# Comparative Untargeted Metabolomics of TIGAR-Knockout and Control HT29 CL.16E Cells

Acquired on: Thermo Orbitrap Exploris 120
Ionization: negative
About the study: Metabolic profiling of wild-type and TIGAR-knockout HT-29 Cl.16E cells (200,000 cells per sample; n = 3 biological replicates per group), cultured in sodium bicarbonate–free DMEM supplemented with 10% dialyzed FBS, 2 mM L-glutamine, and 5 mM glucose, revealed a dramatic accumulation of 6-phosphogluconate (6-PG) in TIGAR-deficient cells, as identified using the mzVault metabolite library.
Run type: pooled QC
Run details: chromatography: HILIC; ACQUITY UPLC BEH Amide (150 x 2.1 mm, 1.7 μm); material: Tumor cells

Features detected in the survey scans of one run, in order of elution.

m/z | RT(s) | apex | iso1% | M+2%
665.2859 | 469 | 2.0e5 | - | -
694.7947 | 469 | 2.0e5 | - | -
441.8933 | 469 | 2.0e5 | - | -
827.7376 | 469 | 1.9e5 | - | -
839.0596 | 469 | 1.6e5 | - | -
392.8540 | 469 | 1.5e5 | - | -
998.6740 | 470 | 5.4e5 | - | -
966.3448 | 470 | 5.0e5 | - | -
782.0742 | 470 | 4.5e5 | - | -
879.0364 | 470 | 4.1e5 | - | -
1020.6514 | 470 | 3.5e5 | - | -
980.0093 | 470 | 3.4e5 | - | -
749.7593 | 470 | 3.4e5 | 68 | -
1000.6626 | 470 | 2.8e5 | - | -
467.8716 | 470 | 2.8e5 | - | -
985.1760 | 470 | 2.3e5 | - | -
955.6700 | 470 | 2.2e5 | - | -
627.7854 | 470 | 1.9e5 | - | -
408.8823 | 470 | 1.9e5 | - | -
701.7819 | 470 | 1.6e5 | - | -
805.7367 | 470 | 6.7e5 | - | -
979.6738 | 470 | 5.5e5 | - | -
645.2896 | 470 | 5.3e5 | - | -
400.8325 | 470 | 4.9e5 | - | -
732.7617 | 470 | 4.3e5 | - | -
918.1921 | 470 | 4.1e5 | - | -
971.1728 | 470 | 4.0e5 | - | -
926.6837 | 470 | 3.7e5 | - | -
914.1966 | 470 | 3.3e5 | - | -
812.7399 | 470 | 3.1e5 | - | -
400.8952 | 470 | 2.9e5 | - | -
626.8091 | 470 | 2.9e5 | - | -
697.1040 | 470 | 2.9e5 | 78 | -
1041.9770 | 470 | 2.8e5 | - | -
985.0013 | 470 | 2.7e5 | - | -
567.8281 | 470 | 2.7e5 | - | -
899.2060 | 470 | 2.5e5 | - | -
874.7033 | 470 | 2.4e5 | - | -
620.8119 | 470 | 2.3e5 | - | -
773.0719 | 470 | 1.8e5 | - | -
